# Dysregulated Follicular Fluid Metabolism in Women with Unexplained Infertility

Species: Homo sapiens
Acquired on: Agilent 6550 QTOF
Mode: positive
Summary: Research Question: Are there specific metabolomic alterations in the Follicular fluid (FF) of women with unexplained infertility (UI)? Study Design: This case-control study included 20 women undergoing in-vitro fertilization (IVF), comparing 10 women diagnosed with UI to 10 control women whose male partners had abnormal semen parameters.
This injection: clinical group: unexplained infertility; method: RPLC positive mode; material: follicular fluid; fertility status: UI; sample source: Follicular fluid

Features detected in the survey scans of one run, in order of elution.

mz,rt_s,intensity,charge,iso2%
604.5966,660,1.2e3,-,-
398.7586,660,8.3e2,-,-
651.5316,660,7.3e2,-,-
832.5782,664,1.4e4,1,-
508.5409,664,1.1e4,1,9
627.5296,664,1.0e4,1,-
299.2349,664,2.6e3,-,-
438.4990,664,2.3e3,-,-
630.6134,664,1.9e3,1,-
790.5665,669,4.1e3,1,-
466.5308,672,1.1e4,1,-
536.5720,672,5.0e3,1,-
887.5573,672,2.4e3,1,-
480.5458,672,1.8e3,-,-
816.5832,676,1.4e3,-,-
863.5573,676,8.0e2,-,-
650.6395,676,5.8e2,-,-
341.3012,676,3.9e2,-,-
508.5768,679,2.3e3,-,-
818.5999,688,6.8e3,1,-
817.5863,688,1.2e3,-,-
854.6186,688,7.0e2,1,-
932.6149,688,6.1e2,-,-
506.3545,688,4.5e2,-,-
504.5096,692,3.1e3,1,-
911.5530,692,4.8e2,-,-
550.6233,696,8.3e3,1,11
860.6097,696,3.2e3,1,-
858.5930,696,1.7e3,1,-
844.6149,696,1.4e3,-,-
775.6009,701,1.2e4,-,-
862.6255,701,6.1e3,1,-
550.5875,701,3.8e3,1,-
118.0920,701,1.2e3,-,-
807.6281,703,8.1e3,-,-
794.7167,703,7.8e3,1,-
532.5405,703,6.9e3,-,-
846.6311,703,6.1e3,1,-
819.7187,703,5.5e3,-,-
910.8510,703,5.5e3,1,-
716.6278,703,4.9e3,-,-
792.7006,703,4.8e3,-,-
872.6462,703,4.6e3,1,-
692.6282,707,1.3e4,-,-
894.7461,707,1.2e4,1,-
521.4518,707,1.2e4,1,-
892.8389,707,1.1e4,1,-
894.8548,707,1.0e4,1,-
912.8651,707,7.5e3,1,-
495.4362,707,7.1e3,1,-
669.5531,707,6.6e3,1,-
940.7895,707,6.0e3,1,-
630.6131,707,5.8e3,-,-
942.8053,707,5.5e3,1,-
868.7325,707,5.1e3,-,-
808.7327,707,4.5e3,1,-
914.8784,707,4.1e3,-,-
918.8075,707,3.8e3,1,-
519.4360,707,3.4e3,-,-
712.7267,707,3.3e3,-,-
791.6780,707,3.3e3,-,-
868.8392,707,3.3e3,-,-
944.8225,707,2.8e3,-,-
321.3121,707,2.8e3,-,-
124.9990,707,2.7e3,-,-
509.4520,707,2.7e3,-,-
806.7179,707,2.6e3,-,-
299.1367,707,2.5e3,-,-
887.8519,707,2.3e3,-,-
870.8513,707,2.3e3,-,-
704.6259,707,2.0e3,-,-
708.5054,707,2.0e3,-,-
665.6006,707,1.8e3,-,-
547.4676,710,1.4e4,1,-
910.7797,710,6.9e3,-,-
948.7946,710,6.3e3,1,-
597.4825,710,6.1e3,1,-
920.7627,710,6.0e3,1,-
835.7517,710,4.6e3,-,-
632.6279,710,4.5e3,1,-
381.3482,710,4.4e3,-,-
524.5725,710,3.3e3,-,-
561.4838,710,3.0e3,-,-
535.4661,710,2.9e3,-,-
305.2452,710,2.8e3,-,-
340.3503,710,1.9e3,-,-
241.1933,710,1.9e3,-,-
831.7321,713,1.4e4,1,-
864.6876,713,1.4e4,1,-
863.6853,713,1.4e4,-,-
365.3171,713,1.3e4,1,-
645.5552,713,1.3e4,1,-
912.7944,713,1.1e4,1,-
901.7160,713,8.5e3,-,-
537.4820,713,7.1e3,1,-
552.6032,713,7.1e3,1,-
843.7268,713,4.4e3,-,-
533.4106,713,3.5e3,-,-
867.7315,713,2.2e3,-,-
643.5388,713,1.9e3,-,-
950.8092,716,1.3e4,1,-
444.3711,716,7.1e3,1,-
563.4986,716,6.2e3,-,-
306.2770,716,3.4e3,-,-
337.2710,716,2.9e3,-,-
625.5134,716,2.7e3,-,-
409.3787,716,2.4e3,-,-
363.3019,716,1.8e3,-,-
282.2774,719,1.5e4,1,-
833.7492,719,7.5e3,-,-
308.2923,719,6.2e3,-,-
566.6183,719,4.0e3,1,-
361.2711,719,3.4e3,-,-
339.2867,719,3.0e3,-,-
589.5146,719,2.9e3,-,-
580.6344,722,1.3e4,1,-
269.2246,722,5.7e3,-,-
885.6520,722,5.5e3,1,-
591.5295,722,4.1e3,-,-
565.5136,722,3.9e3,-,-
976.8239,722,2.2e3,-,-
718.8103,725,1.1e4,-,-
911.7899,725,5.9e3,-,-
629.5498,725,5.6e3,1,-
594.6497,725,5.1e3,-,-
737.6901,725,4.6e3,1,-
631.5602,725,4.2e3,-,-
395.3630,725,3.3e3,-,-
978.8381,725,3.1e3,1,-
935.7965,725,3.1e3,1,-
766.5290,725,2.0e3,-,-
746.8415,728,1.5e4,1,-
105.0689,728,1.5e4,-,-
203.1781,728,1.1e4,-,-
831.6954,728,1.0e4,1,-
229.1935,728,8.6e3,-,-
622.6808,728,8.4e3,-,-
149.1311,728,8.2e3,-,-
215.1776,728,7.7e3,-,-
982.8711,728,7.0e3,1,-
397.3794,728,6.1e3,-,-
636.6963,728,6.0e3,-,-
942.8323,728,5.6e3,-,-
944.8509,728,5.5e3,1,-
299.2710,728,5.2e3,-,-
128.0610,728,5.2e3,-,-
621.5552,728,4.7e3,1,-
760.8239,728,4.7e3,1,-
145.1001,728,4.4e3,-,-
271.2399,728,4.3e3,-,-
401.3744,728,4.2e3,-,-
940.8175,728,4.1e3,1,-
980.8550,728,4.0e3,1,-
937.8098,728,3.9e3,1,-
633.5755,728,3.7e3,-,-
131.0843,728,3.6e3,-,-
659.5912,728,3.4e3,-,-
173.1312,728,3.1e3,-,-
107.0845,728,2.8e3,-,-
332.2269,728,2.7e3,-,-
123.1159,728,2.4e3,-,-
664.7277,731,1.5e4,1,-
257.2246,731,1.4e4,1,-
839.6891,731,1.3e4,1,-
984.8876,731,1.3e4,1,-
986.9065,731,1.2e4,1,-
902.6984,731,1.2e4,-,-
175.1470,731,1.2e4,-,-
429.3695,731,1.2e4,-,-
135.1159,731,1.0e4,-,-
189.1624,731,1.0e4,-,-
119.0847,731,1.0e4,-,-
115.0536,731,9.9e3,-,-
259.2401,731,9.9e3,1,-
774.8720,731,9.1e3,-,-
650.7121,731,9.0e3,1,-
233.2247,731,7.8e3,-,-
313.2847,731,7.0e3,-,-
217.1933,731,6.8e3,-,-
273.2557,731,6.6e3,-,-
133.1003,731,6.0e3,-,-
900.6799,731,5.9e3,-,-
285.2556,731,5.9e3,-,-
383.3272,731,5.8e3,-,-
317.2422,731,5.4e3,-,-
159.1157,731,5.4e3,-,-
201.1624,731,5.3e3,-,-
109.1006,731,5.1e3,-,-
383.3634,731,4.4e3,-,-
121.1003,731,4.0e3,-,-
697.5824,731,3.6e3,-,-
205.1935,731,3.4e3,-,-
482.5247,731,3.4e3,-,-
901.7006,731,3.1e3,-,-
187.1466,731,3.0e3,-,-
301.2868,731,2.8e3,-,-
895.7072,731,2.6e3,-,-
993.9268,731,2.4e3,-,-
103.0537,731,2.2e3,-,-
692.7590,734,1.3e4,1,-
